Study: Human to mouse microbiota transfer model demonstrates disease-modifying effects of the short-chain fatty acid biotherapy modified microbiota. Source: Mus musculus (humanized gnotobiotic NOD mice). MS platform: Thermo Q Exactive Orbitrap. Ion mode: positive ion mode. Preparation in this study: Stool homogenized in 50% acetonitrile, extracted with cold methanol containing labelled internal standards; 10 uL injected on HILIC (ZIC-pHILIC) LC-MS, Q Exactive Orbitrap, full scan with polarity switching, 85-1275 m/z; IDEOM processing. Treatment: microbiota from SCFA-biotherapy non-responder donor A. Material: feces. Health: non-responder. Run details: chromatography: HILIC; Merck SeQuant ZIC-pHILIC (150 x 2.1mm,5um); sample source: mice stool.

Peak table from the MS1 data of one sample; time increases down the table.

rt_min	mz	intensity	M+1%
9.75	173.0926	9.7e5	-
9.75	235.0716	9.2e5	-
9.76	114.0552	1.9e6	-
9.76	264.0734	1.5e6	-
9.76	212.1398	1.4e6	-
9.76	265.1914	9.5e5	-
9.76	149.0812	9.0e5	-
9.78	525.2677	1.6e6	-
9.78	196.1084	1.1e6	-
9.78	360.1917	1.0e6	-
9.78	399.1775	9.7e5	-
9.78	300.1065	9.6e5	-
9.80	292.1400	4.5e6	-
9.80	293.1242	2.1e6	-
9.80	259.0799	1.8e6	-
9.80	397.1611	1.1e6	-
9.80	329.0850	9.0e5	-
9.81	256.1401	2.5e6	-
9.81	214.1191	2.5e6	-
9.81	377.1350	1.4e6	-
9.83	154.0977	3.1e6	-
9.83	254.1241	2.0e6	-
9.83	278.1025	1.1e6	-
9.83	461.2401	1.0e6	-
9.83	414.1395	9.7e5	-
9.84	237.1602	3.6e6	-
9.84	239.1028	2.3e6	-
9.84	326.0380	1.8e6	-
9.84	799.1720	1.5e6	-
9.84	383.1814	1.4e6	-
9.84	211.0715	1.0e6	-
9.84	338.1233	9.3e5	-
9.84	313.1764	9.1e5	-
9.86	314.1737	3.7e6	-
9.86	154.0867	3.4e6	-
9.86	161.0923	1.7e6	-
9.86	275.1119	1.1e6	-
9.86	175.1088	1.1e6	-
9.86	166.1077	1.0e6	-
9.86	149.0600	9.4e5	-
9.86	252.0980	8.6e5	-
9.87	164.0744	2.5e6	-
9.87	113.0347	2.1e6	-
9.87	209.0927	1.8e6	-
9.89	171.1132	3.2e6	-
9.89	245.0772	2.1e6	-
9.89	232.1297	1.5e6	-
9.89	265.1303	9.3e5	-
9.90	287.1237	4.2e6	-
9.90	333.1162	1.1e6	-
9.90	416.1552	9.1e5	-
9.92	294.1196	3.0e6	-
9.92	167.0377	2.4e6	-
9.92	243.1070	1.3e6	-
9.93	192.0872	2.0e6	-
9.93	439.2558	1.3e6	-
9.93	150.0765	8.7e5	-
9.95	276.1085	3.4e6	-
9.95	277.1174	3.1e6	-
9.95	282.1332	2.0e6	-
9.95	213.0871	2.0e6	-
9.95	208.0832	1.5e6	-
9.95	332.1715	1.3e6	-
9.95	349.1396	1.3e6	-
9.95	338.2079	1.2e6	-
9.95	131.0494	1.1e6	-
9.95	103.0543	1.0e6	-
9.95	222.1130	9.4e5	-
9.95	189.0748	8.9e5	-
9.95	187.0911	8.7e5	-
9.96	129.1049	3.9e6	-
9.96	426.2239	3.7e6	-
9.96	167.0823	2.5e6	-
9.96	126.0664	1.5e6	-
9.96	171.0656	1.4e6	-
9.96	298.0912	8.7e5	-
9.98	193.0978	1.7e6	-
9.98	316.1009	1.5e6	-
9.98	172.1085	1.2e6	-
9.98	303.1052	9.7e5	-
9.98	344.1331	9.3e5	-
9.98	359.2660	8.7e5	-
9.99	190.0981	3.9e6	-
9.99	206.0665	3.7e6	-
9.99	270.1095	2.8e6	-
9.99	183.0770	2.5e6	-
9.99	239.1395	2.2e6	-
9.99	451.2559	1.9e6	-
9.99	369.1654	1.6e6	-
9.99	228.1344	1.0e6	-
9.99	421.3068	9.1e5	-
10.01	309.1810	3.6e6	-
10.01	231.1343	2.7e6	-
10.01	321.1444	1.5e6	-
10.01	427.2272	1.1e6	-
10.01	202.1187	8.8e5	-
10.02	252.9758	1.4e6	-
10.02	378.1185	1.1e6	-
10.04	198.1243	3.5e6	-
10.04	358.1623	3.1e6	-
10.04	129.0549	1.3e6	-
10.04	257.1503	1.2e6	-
10.04	478.2292	1.2e6	-
10.04	315.1050	1.0e6	-
10.04	336.1923	9.2e5	-
10.04	296.0748	8.9e5	-
10.05	127.0391	1.8e6	-
10.05	331.1499	1.4e6	-
10.05	291.1195	1.3e6	-
10.05	352.1519	1.2e6	-
10.05	268.0810	1.2e6	-
10.05	395.1819	1.0e6	-
10.05	368.1336	9.5e5	-
10.05	297.1087	9.0e5	-
10.07	230.9939	1.7e6	-
10.07	175.1235	1.5e6	-
10.07	137.0270	1.3e6	-
10.07	266.1247	1.2e6	-
10.07	348.1925	1.0e6	-
10.08	328.1531	1.3e6	-
10.08	450.1614	1.1e6	-
10.10	199.1082	2.2e6	-
10.10	246.1174	1.9e6	-
10.10	305.1703	1.6e6	-
10.10	381.1658	1.6e6	-
10.10	415.1839	1.5e6	-
10.10	268.1002	1.1e6	-
10.11	238.0938	4.5e6	-
10.11	251.1394	1.2e6	-
10.11	217.0906	1.1e6	-
10.11	401.1674	9.0e5	-
10.13	195.0883	4.2e6	-
10.13	191.1030	1.7e6	-
10.13	308.1353	1.5e6	-
10.13	354.2033	1.1e6	-
10.14	260.1496	4.2e6	-
10.14	282.0960	2.4e6	-
10.14	243.0869	2.2e6	-
10.14	356.0746	1.4e6	-
10.14	341.1344	1.4e6	-
10.14	387.1918	1.0e6	-
10.16	304.1652	4.4e6	-
10.16	184.0974	4.4e6	-
10.16	159.0281	3.2e6	-
10.16	279.1708	1.9e6	-
10.16	200.1286	1.8e6	-
10.16	169.0692	1.0e6	-
10.16	305.1502	9.2e5	-
10.17	114.0663	3.5e6	-
10.17	337.1398	2.3e6	-
10.17	370.1770	1.5e6	-
10.17	382.1705	1.4e6	-
10.17	142.0503	1.1e6	-
10.19	335.0956	1.3e6	-
10.19	138.0433	9.0e5	-
10.19	269.1502	8.8e5	-
10.19	407.1852	8.7e5	-
10.20	307.1319	4.5e6	-
10.20	369.2019	1.1e6	-
10.20	457.2022	1.0e6	-
10.22	456.1917	2.1e6	-
10.22	247.0799	2.1e6	-
10.22	364.1367	1.9e6	-
10.22	306.1556	1.1e6	-
10.22	542.2574	1.0e6	-
10.22	245.1498	1.0e6	-
10.22	356.1332	9.2e5	-
10.22	356.1827	9.1e5	-
10.23	274.0925	2.9e6	-
10.25	242.1238	9.9e5	-
10.26	281.1118	3.4e6	-
10.26	285.1442	1.5e6	-
10.28	296.1498	4.4e6	-
10.28	192.1238	4.2e6	-
10.28	222.0881	2.2e6	-
10.28	306.1816	2.1e6	-
10.28	375.1765	1.8e6	-
10.28	182.0453	1.2e6	-
10.28	364.1868	9.5e5	-
10.28	572.1508	8.6e5	-
10.30	214.0708	3.4e6	-
10.30	491.2509	2.8e6	34
10.30	223.0717	2.8e6	-
10.30	266.1872	1.8e6	-
10.30	218.0928	1.4e6	-
10.30	113.0477	1.2e6	-
10.30	180.0659	1.1e6	-
10.30	454.2374	1.0e6	-
10.31	178.0616	3.7e6	-
10.31	115.0868	3.0e6	-
10.31	199.0718	2.3e6	-
10.31	212.1039	2.2e6	-
10.31	218.0487	1.9e6	-
10.31	223.1082	1.4e6	-
10.31	335.1449	1.0e6	-
10.33	365.1569	4.6e6	-
10.33	406.1822	2.5e6	-
10.33	398.1446	1.8e6	-
10.33	541.3395	1.8e6	-
10.33	138.0552	1.2e6	-
